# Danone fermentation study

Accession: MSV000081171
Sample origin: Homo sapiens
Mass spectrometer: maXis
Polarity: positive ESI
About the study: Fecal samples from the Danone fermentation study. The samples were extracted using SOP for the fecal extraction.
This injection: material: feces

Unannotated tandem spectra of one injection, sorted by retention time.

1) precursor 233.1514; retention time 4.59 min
Ion m/z	Abundance
105.0334	60
111.0436	47
132.0940	60
135.0810	43
138.9478	60
142.0040	69
147.0317	54
165.0860	49
170.9007	97
171.0723	39
188.8958	41
191.0158	43
210.1855	150
211.0464	58
215.0242	51
216.0307	56
218.0739	60
220.0470	66
226.1376	60
233.1513	999

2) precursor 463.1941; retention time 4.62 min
Ion m/z	Abundance
107.0873	20
124.0590	20
131.0880	20
163.0729	27
174.1384	25
177.1646	24
183.1064	22
206.9843	22
210.0732	20
221.1319	22
229.1017	19
261.0387	21
267.1247	21
286.1562	23
317.1395	21
347.1065	39
348.1209	35
372.1787	22
403.0789	20
420.0367	22
461.2455	98
463.1946	999

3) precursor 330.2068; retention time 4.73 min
Ion m/z	Abundance
93.0667	91
105.0368	97
113.0544	100
123.0477	151
149.0599	945
150.0622	183
155.1046	88
163.0822	114
165.0677	91
205.1237	91
219.0588	100
225.0544	111
237.0645	157
254.1632	91
269.1402	300
279.2305	131
287.9893	114
293.2143	188
299.1695	97
321.1167	120
328.3161	106
330.2086	999

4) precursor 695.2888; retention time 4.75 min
Ion m/z	Abundance
86.0963	63
113.0611	65
133.0090	76
151.1159	98
165.0948	80
169.0983	172
183.1190	78
247.0735	78
253.1649	161
301.0927	78
405.2172	106
451.1465	72
455.1937	67
515.2234	124
575.2390	154
576.2388	143
635.2741	193
636.2677	176
646.3901	76
693.3591	143
693.3989	89
695.2855	999

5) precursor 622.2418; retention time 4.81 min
Ion m/z	Abundance
150.1069	34
153.0925	43
219.1396	30
227.1286	46
239.1464	43
331.9650	27
335.2201	45
335.8558	27
337.1038	999
337.2325	37
338.1096	141
339.1215	29
407.4379	27
413.2527	49
419.2701	27
431.2651	82
583.3328	28
584.3007	27
601.3638	43
619.2972	32
619.3445	52
619.3942	53

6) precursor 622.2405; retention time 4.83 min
Ion m/z	Abundance
209.0798	47
233.0808	65
333.0664	47
337.1042	999
338.1106	190
355.1937	51
365.1373	57
387.2401	100
395.2409	54
415.1553	50
415.2394	69
421.2169	51
431.2404	63
431.2755	57
432.2732	62
540.0037	47
598.3270	50
601.2817	59
601.3542	81
619.2451	73
619.3785	118
620.3853	70

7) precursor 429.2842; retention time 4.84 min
Ion m/z	Abundance
81.0746	110
99.0825	94
107.0908	110
121.1038	173
133.0661	185
137.0558	91
137.0910	101
158.0769	88
163.1139	82
193.0375	79
225.1415	88
255.1842	101
270.0354	85
277.0810	97
320.1658	88
387.2330	82
399.1094	129
400.2522	88
408.1729	101
427.2190	82
427.2391	97
429.2818	999

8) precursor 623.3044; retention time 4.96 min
Ion m/z	Abundance
135.0811	59
193.1060	94
209.0790	73
227.1075	61
233.0769	93
234.0827	82
261.0898	68
267.1523	79
298.8962	58
307.1907	63
337.1150	278
348.1297	70
365.1397	79
414.2174	89
437.2124	56
459.3123	63
619.1812	59
620.3976	138
621.3012	75
621.3611	79
621.4210	999
623.3092	826

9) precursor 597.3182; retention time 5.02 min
Ion m/z	Abundance
105.0720	36
119.0868	32
175.1356	31
227.1302	42
228.1334	31
282.1219	31
292.1953	39
299.1910	32
337.1010	81
353.2041	35
359.2101	32
409.1995	45
409.2238	92
410.2062	60
416.1156	33
434.7183	34
438.2640	31
561.3443	40
594.3271	47
594.3527	49
595.3472	302
597.3266	999

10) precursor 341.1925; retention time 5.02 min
Ion m/z	Abundance
105.0361	81
139.0947	108
149.0556	96
153.0842	102
159.1128	75
163.0729	440
163.8652	72
167.1123	72
194.0472	72
195.0644	75
207.1059	135
227.1837	93
251.0509	72
258.2399	78
263.1186	75
285.1039	81
316.1491	114
325.2405	90
339.1123	168
339.1803	120
339.2584	111
341.1936	999

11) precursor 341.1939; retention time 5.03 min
Ion m/z	Abundance
81.0309	83
105.0340	269
123.0809	85
133.0296	83
143.1081	73
149.0593	90
155.1467	88
162.9965	80
163.0765	919
184.0738	80
194.1250	85
194.9269	78
270.1122	78
303.1603	73
305.2242	88
309.8925	100
338.8779	98
339.1126	409
339.1786	233
339.2139	259
339.2409	208
341.1902	999

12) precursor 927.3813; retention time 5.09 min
Ion m/z	Abundance
167.0851	76
183.1160	34
193.0961	40
205.1001	28
247.1562	48
247.9267	39
299.9259	33
366.2157	57
447.2137	31
627.2894	30
678.9819	56
687.2996	63
747.3301	50
807.3454	85
808.3522	34
867.3648	220
868.3676	70
922.9064	33
923.0087	131
923.4227	45
924.0173	110
927.3869	999

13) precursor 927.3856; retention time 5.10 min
Ion m/z	Abundance
131.0866	41
169.1037	35
211.1136	31
219.1193	27
247.1413	35
305.1912	49
306.1914	29
365.2081	38
366.2128	42
435.2675	26
567.2496	32
628.2690	26
687.3011	42
747.3331	53
807.3572	57
808.3498	29
867.2569	29
867.3581	227
868.3576	84
923.0041	235
924.0240	60
927.3854	999

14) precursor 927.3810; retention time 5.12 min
Ion m/z	Abundance
145.1054	34
155.0899	40
193.0997	31
247.1471	49
305.1897	36
365.2097	57
366.2157	31
426.2362	29
567.2508	32
627.2781	32
628.2852	54
688.3146	32
747.3247	35
748.3184	36
807.3389	49
808.3220	47
867.3658	248
868.3754	113
922.9483	34
923.0140	189
924.0412	69
927.3822	999

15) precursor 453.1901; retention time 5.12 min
Ion m/z	Abundance
126.0940	47
140.0586	36
143.0862	34
218.0809	33
218.2139	47
235.1095	37
243.1333	41
261.1269	45
271.0459	73
293.0450	33
303.1486	49
332.0589	34
335.2110	59
369.2010	47
393.1573	33
393.2481	36
409.0600	51
417.4298	42
451.1743	71
451.2699	62
451.3074	47
453.1888	999

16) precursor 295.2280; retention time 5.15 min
Ion m/z	Abundance
81.0706	143
114.0442	116
121.0974	123
127.1098	285
133.1024	120
146.1069	113
149.0950	186
151.1116	149
152.1120	113
177.1227	126
179.1091	116
179.1434	129
189.1175	159
195.1357	136
199.1150	120
209.1912	116
237.1456	126
277.1213	149
277.2155	163
279.2328	252
293.1684	126
295.2295	999

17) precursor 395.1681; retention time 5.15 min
Ion m/z	Abundance
93.0705	103
118.0825	136
125.1359	99
157.0923	93
171.1187	112
173.0737	96
173.0889	122
173.1276	89
175.1122	172
181.1272	99
301.2326	116
311.1307	103
314.0358	99
335.1457	96
356.2114	93
385.1868	96
392.2453	106
393.1183	162
393.1861	99
393.2238	119
393.2915	99
395.1715	999

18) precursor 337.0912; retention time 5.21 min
Ion m/z	Abundance
99.0807	42
102.9511	36
105.0334	56
125.0984	41
131.0869	31
133.0593	35
135.0785	32
165.0447	35
170.1265	41
177.1272	46
197.1021	39
205.0395	34
217.1321	31
233.0735	41
259.1391	45
265.1488	35
265.2112	31
320.2342	36
333.1276	31
335.2202	999

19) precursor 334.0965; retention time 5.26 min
Ion m/z	Abundance
105.0332	122
149.0594	999
150.0630	155
197.0119	29
215.0225	29
334.0966	192

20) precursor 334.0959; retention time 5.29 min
Ion m/z	Abundance
105.0333	117
149.0596	999
150.0629	151
197.0117	31
215.0225	41
334.0966	223

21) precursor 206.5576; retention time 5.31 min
Ion m/z	Abundance
95.0481	41
105.0333	999
106.0371	75
111.0798	43
122.1049	45
134.0460	48
135.1169	56
149.0976	43
160.9959	127
162.9834	39
168.9920	81
179.0001	109
186.0499	52
189.1492	57
195.0255	45
195.0498	82
196.9739	77
197.0094	271
198.0076	39
202.0158	50
204.0530	45
204.9767	45

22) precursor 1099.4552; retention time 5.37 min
Ion m/z	Abundance
155.0891	36
179.0810	33
181.1000	34
193.0976	34
205.1022	32
207.1226	33
337.1096	54
445.2454	31
537.2997	54
619.2939	41
679.3094	29
739.3275	39
740.3157	33
859.3552	39
919.3795	51
920.3912	48
979.4026	75
980.4291	76
1039.3737	32
1039.4473	93
1040.4280	77
1099.4592	999

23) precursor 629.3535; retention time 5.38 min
Ion m/z	Abundance
149.0590	312
155.1143	69
171.1033	82
227.1278	111
253.1463	90
311.1583	75
313.1509	65
315.1644	71
317.1772	69
319.2357	101
337.1047	999
338.0951	61
339.1099	73
383.2080	73
395.1563	61
397.2279	100
441.2486	176
565.9997	61
593.3141	90
611.3390	126
612.3501	94
627.3441	96

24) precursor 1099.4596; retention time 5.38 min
Ion m/z	Abundance
130.0754	21
133.0629	21
145.1026	24
195.1151	37
205.1043	21
207.1136	36
299.1869	24
478.2729	24
619.2820	23
710.4131	23
739.3157	42
799.3474	48
800.3582	29
859.3715	46
860.3718	24
919.4071	21
979.4207	56
1039.4277	52
1040.4542	47
1041.4269	28
1042.4495	21
1099.4564	999

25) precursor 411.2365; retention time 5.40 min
Ion m/z	Abundance
96.0715	24
133.0645	54
135.1157	19
139.0220	32
149.0590	117
211.1414	24
251.2016	20
265.1447	22
267.1186	23
275.2018	33
293.2131	30
294.1891	18
311.0533	21
313.0139	18
317.2213	20
385.6902	31
391.1797	34
391.2949	24
393.2618	31
409.2332	42
409.2684	27
411.2347	999

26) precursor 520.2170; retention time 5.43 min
Ion m/z	Abundance
124.9998	101
127.1134	108
133.9678	79
149.0595	999
149.0941	81
150.0646	96
184.0705	310
193.0863	187
199.0186	79
247.0760	84
293.1015	130
337.1100	123
337.1541	108
360.2871	89
409.0552	81
441.1607	91
484.8375	93
517.2565	93
517.3210	288
517.3837	138
518.3127	221
520.2161	91

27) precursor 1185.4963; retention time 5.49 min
Ion m/z	Abundance
197.0978	36
219.1149	35
259.1472	60
503.2731	49
623.3250	32
645.2952	35
765.3599	52
766.3448	40
825.3714	38
885.3762	46
886.3857	49
945.4025	70
1005.4089	54
1005.4390	64
1006.4235	76
1065.4552	87
1066.4591	69
1067.4620	39
1125.4797	112
1126.4713	84
1127.4613	44
1185.4938	999

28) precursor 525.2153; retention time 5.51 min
Ion m/z	Abundance
127.0612	246
149.0646	449
157.0792	470
183.1406	340
215.0256	239
216.1547	319
219.1363	333
261.1078	912
269.0757	355
285.0791	232
293.1702	261
295.2258	275
297.1819	311
305.1060	319
327.2119	239
337.1053	297
409.1315	999
432.1764	239
489.3595	297
522.2193	239
522.3199	297
523.3091	348

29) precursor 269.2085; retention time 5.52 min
Ion m/z	Abundance
129.0059	57
141.0845	55
149.0797	52
165.0180	115
174.9926	104
175.0435	55
193.0021	90
195.1447	40
203.0804	104
204.0809	41
213.0711	32
229.0040	40
231.1146	47
233.0530	95
239.1654	33
244.0278	38
249.0639	177
257.1432	47
259.1328	52
259.2383	76
267.2806	35
269.2088	999

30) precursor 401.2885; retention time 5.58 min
Ion m/z	Abundance
95.0833	9
97.1005	7
113.8617	7
116.0610	8
167.0621	6
168.1282	6
191.1198	6
263.0810	7
268.0835	7
270.0845	8
271.0780	12
276.8386	6
337.1128	9
345.1432	35
349.1832	7
353.2133	9
379.2144	7
383.3175	7
385.2362	6
399.2727	9
399.3141	27
401.2874	999

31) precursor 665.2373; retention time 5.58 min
Ion m/z	Abundance
237.0846	23
335.1267	29
337.1044	671
338.1112	146
351.0202	21
351.1209	999
352.1263	262
353.1297	74
663.3490	30
663.4266	25

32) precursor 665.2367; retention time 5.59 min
Ion m/z	Abundance
337.0604	25
337.1050	768
338.1086	165
351.1201	999
352.1250	231
353.1224	28

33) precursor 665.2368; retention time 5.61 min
Ion m/z	Abundance
337.1055	635
338.1079	102
351.1208	999
352.1263	159
353.1270	33
663.4251	39

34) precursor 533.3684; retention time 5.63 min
Ion m/z	Abundance
137.0620	19
155.0986	23
161.1142	18
163.1234	18
177.1110	44
207.0578	19
283.0326	22
300.1873	20
307.1089	26
313.2746	19
337.1123	21
343.1741	21
359.7416	18
365.7181	24
370.2895	19
381.1625	20
399.1739	23
407.0087	19
415.3041	21
483.9152	22
531.3660	167
533.3699	999

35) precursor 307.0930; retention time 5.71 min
Ion m/z	Abundance
80.9439	38
83.0895	45
92.0552	33
95.0516	33
105.0372	60
107.0844	71
109.0561	36
154.9383	27
163.0742	346
164.0808	56
165.0872	45
193.1101	55
210.0991	48
211.0948	40
212.2402	56
213.2373	106
263.1344	28
292.1516	50
304.2976	55
305.1489	56
305.2993	159
307.0966	999

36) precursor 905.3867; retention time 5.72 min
Ion m/z	Abundance
149.0448	105
164.9294	124
263.1680	124
285.0676	99
290.9675	92
319.1068	111
328.8346	102
354.0692	108
426.8884	118
454.3102	92
468.2416	111
503.9116	99
525.2639	121
545.2585	124
594.3390	92
605.2809	102
608.2789	95
649.1118	134
725.3156	115
785.3663	130
845.3820	118
905.3889	999

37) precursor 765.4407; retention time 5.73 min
Ion m/z	Abundance
95.0851	79
96.0781	93
109.1040	82
168.1006	139
232.1325	93
244.9757	82
261.1140	85
293.2141	90
299.7134	156
354.2388	87
423.1942	96
427.2672	87
441.2220	142
454.3021	180
535.3220	101
556.3347	82
565.3060	145
646.4178	93
683.4471	82
762.4448	85
763.4763	112
765.4369	999

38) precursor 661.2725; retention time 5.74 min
Ion m/z	Abundance
155.0686	90
163.0642	48
235.0339	97
255.2311	55
279.9291	45
280.1856	56
291.1023	51
292.1118	42
325.1801	42
337.1022	420
338.1129	240
345.1828	244
347.1560	999
348.1602	176
351.1252	49
420.2181	49
509.3347	46
628.3725	59
658.4703	61
659.2269	48
659.3741	45
659.4109	49

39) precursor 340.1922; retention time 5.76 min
Ion m/z	Abundance
86.0993	78
97.0717	40
105.0341	64
112.0806	85
131.0500	66
138.0899	58
157.0821	38
161.0633	93
163.0729	72
163.1521	33
171.0025	40
178.1303	39
179.1297	128
256.9376	37
259.1122	40
282.0808	50
295.1954	44
305.9980	34
312.1602	46
338.1083	999
338.2340	138
340.1914	312

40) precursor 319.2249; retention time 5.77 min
Ion m/z	Abundance
79.0552	159
109.0546	250
125.1367	220
149.0586	151
151.0689	212
165.0868	212
165.1652	250
193.0212	220
203.1081	212
249.0852	197
259.0720	189
261.1755	272
279.1326	212
317.2124	999

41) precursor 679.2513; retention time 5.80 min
Ion m/z	Abundance
337.1042	999
338.1073	256
339.1107	30
365.1358	669
366.1383	142
367.1410	23

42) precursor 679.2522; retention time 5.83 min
Ion m/z	Abundance
337.1049	999
338.1088	204
339.1120	47
365.1360	601
366.1393	134
676.4070	55
676.9050	36
677.4090	43

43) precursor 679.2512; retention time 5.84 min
Ion m/z	Abundance
337.1046	999
338.1083	212
339.1092	22
365.1353	584
366.1409	117
676.3993	43
676.9057	55
677.4033	45

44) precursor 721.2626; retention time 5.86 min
Ion m/z	Abundance
163.0771	262
365.1354	999
365.2432	21
366.1383	253
367.1390	28
379.1156	454
380.1161	106
451.2935	25
719.4715	24

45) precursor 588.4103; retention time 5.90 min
Ion m/z	Abundance
102.0632	43
107.0860	59
113.1309	43
144.0804	45
149.0599	52
189.1078	41
227.1208	51
242.2833	95
243.2807	111
275.1263	54
317.2042	54
327.2935	78
348.7321	45
353.1666	45
361.2563	54
365.1403	127
540.5073	56
560.4199	111
568.0784	41
585.8694	41
586.4441	72
588.4130	999

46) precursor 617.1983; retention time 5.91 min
Ion m/z	Abundance
90.9503	79
113.1178	63
143.0706	77
169.0272	105
189.1803	82
263.1155	68
277.0773	89
279.1961	96
304.0619	72
337.1143	233
365.1332	75
413.9846	68
427.2696	75
435.2130	65
451.6888	75
473.2621	75
519.2518	77
519.3751	93
561.3297	110
614.4194	68
615.3643	110
617.1988	999

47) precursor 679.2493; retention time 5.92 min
Ion m/z	Abundance
337.1048	611
338.1070	128
365.1351	999
366.1385	260
367.1400	44
676.4049	27

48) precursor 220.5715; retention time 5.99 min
Ion m/z	Abundance
105.0337	999
121.1050	88
134.0163	50
148.0787	106
150.9810	46
157.9767	50
163.0423	50
163.0770	115
163.1069	67
168.9948	58
178.9999	104
186.9824	67
194.9793	56
197.0135	386
198.0168	85
202.0137	46
209.0296	106
209.0669	177
212.2589	52
215.0214	277
216.0265	58
217.0188	54

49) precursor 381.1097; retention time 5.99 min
Ion m/z	Abundance
99.0817	121
154.1253	96
161.1311	100
167.9908	81
222.1189	50
223.1004	56
277.1076	112
291.0110	68
314.1618	56
321.1833	50
322.2416	62
340.1603	62
361.2941	109
366.3021	56
366.4147	87
378.7457	56
379.1493	255
381.1063	999

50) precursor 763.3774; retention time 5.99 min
Ion m/z	Abundance
146.9806	26
221.0565	37
321.1439	122
365.1336	242
366.1330	38
419.1823	24
421.2318	999
422.2367	223
423.0903	28
423.2404	43
427.1056	25
437.0865	44

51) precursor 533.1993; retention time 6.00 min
Ion m/z	Abundance
105.0336	76
163.0749	129
197.0106	43
215.0221	30
301.1113	54
362.1271	999
363.1299	130
364.1235	26
399.1119	78
503.1366	120
504.1389	39
521.1459	41

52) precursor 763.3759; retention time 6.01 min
Ion m/z	Abundance
146.9801	29
163.0770	32
197.0155	36
215.0230	25
321.1433	89
365.1358	330
366.1392	68
399.1058	27
417.2534	23
419.1818	33
421.1354	23
421.2321	999
422.2332	204
423.0950	53
423.2317	39
437.0940	23
445.1304	24
760.4705	22

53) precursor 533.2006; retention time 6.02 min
Ion m/z	Abundance
105.0331	95
160.9903	27
163.0745	178
178.9998	22
197.0112	45
215.0217	43
301.1087	55
319.0482	21
362.1273	999
363.1300	106
381.1010	24
399.1077	90
400.1183	34
503.1393	138
504.1393	60
521.1480	68
522.1544	28

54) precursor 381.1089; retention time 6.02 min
Ion m/z	Abundance
105.0313	71
125.0615	91
129.0500	82
131.0847	103
145.1058	100
153.1232	59
157.0654	59
161.1316	71
161.9972	76
182.1144	53
207.1014	100
211.1486	88
229.1194	62
235.1265	59
265.9749	100
303.1234	65
316.9954	53
333.9874	65
337.2115	94
339.1531	59
379.2497	153
381.1075	999

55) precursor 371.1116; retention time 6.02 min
Ion m/z	Abundance
91.0570	92
105.0341	919
107.0339	106
123.0790	46
145.0696	61
163.0745	999
164.0767	66
169.0840	63
179.1483	51
200.2540	43
214.9861	58
239.9916	49
268.2702	49
271.2070	43
294.0693	46
295.0342	61
309.1042	121
311.0532	124
335.1516	49
369.1315	66
369.1540	121
369.2356	48

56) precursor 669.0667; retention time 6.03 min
Ion m/z	Abundance
85.1001	37
89.0599	109
133.0858	152
155.0986	39
168.1068	55
177.1102	69
188.1053	72
210.1179	39
221.1402	69
232.1267	37
291.2336	35
365.1321	86
366.1430	41
407.1968	50
408.2059	38
451.2252	62
495.2493	43
661.7344	61
665.4157	39
667.0705	317
667.4106	381
669.0598	999

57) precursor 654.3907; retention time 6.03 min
Ion m/z	Abundance
89.0605	77
124.0850	39
133.0856	122
166.0916	37
175.0956	40
177.1142	102
188.1021	69
221.1380	78
247.2042	40
254.1409	59
291.2294	59
311.2075	69
365.1380	45
407.1998	38
451.2356	65
463.2474	36
646.7283	48
651.0660	43
651.4221	50
652.4013	275
652.7336	213
654.3845	999

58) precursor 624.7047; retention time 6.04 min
Ion m/z	Abundance
87.0454	45
89.0589	69
121.0657	37
124.0810	41
127.1495	51
133.0871	127
144.0787	32
146.0926	43
166.0903	61
177.1113	42
188.1015	50
221.1382	38
254.1423	67
291.2320	37
311.1990	39
355.2259	44
365.1355	999
366.1383	252
451.2275	48
617.3785	54
623.0409	186
624.7013	742

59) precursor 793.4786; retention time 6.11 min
Ion m/z	Abundance
89.0602	46
121.0649	10
133.0870	39
144.0767	16
166.0914	9
175.0968	9
177.1128	26
221.1398	10
247.2074	21
291.2320	24
363.1787	10
407.2063	14
419.2246	12
451.2286	10
551.3030	11
750.4244	17
750.9297	12
782.9896	16
790.4616	12
791.0015	234
791.5009	211
793.4767	999

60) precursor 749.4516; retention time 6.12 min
Ion m/z	Abundance
87.0442	9
89.0598	34
121.0657	8
131.0701	9
133.0857	63
177.1124	33
199.1258	11
221.1394	24
243.1530	12
247.2062	16
265.1689	9
291.2321	21
335.2621	8
407.2026	8
451.2309	13
706.3947	12
738.4562	24
738.9615	17
739.4612	12
746.9726	269
747.4733	218
749.4507	999

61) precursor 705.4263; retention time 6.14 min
Ion m/z	Abundance
85.1010	8
87.0438	11
89.0596	36
121.0648	7
133.0855	41
177.1130	28
199.1257	13
221.1388	16
243.1509	8
247.2058	15
265.1649	12
291.2314	18
365.1364	45
366.1399	10
407.2028	7
495.2628	8
694.4348	23
694.9317	20
702.4124	9
702.9468	256
703.4491	184
705.4249	999

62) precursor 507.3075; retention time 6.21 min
Ion m/z	Abundance
85.1022	30
89.0605	53
121.0640	19
133.0852	27
155.0986	15
165.0886	13
166.0882	17
177.1142	30
199.0940	14
210.1190	24
221.1365	23
232.1248	14
243.1233	17
291.2285	30
433.2428	23
451.2138	15
463.2516	13
496.3126	32
496.8238	15
504.8277	14
505.3138	27
507.3038	999

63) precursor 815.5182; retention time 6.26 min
Ion m/z	Abundance
133.0864	7
199.1003	8
200.1046	9
259.1186	6
271.1482	7
291.2370	8
375.1893	8
419.2218	9
451.2382	7
479.2509	12
595.3304	10
729.4082	24
730.4037	7
731.4156	7
778.4841	8
778.9686	7
811.5497	20
812.3762	18
812.5789	12
813.4053	8
813.5027	15
815.5125	999
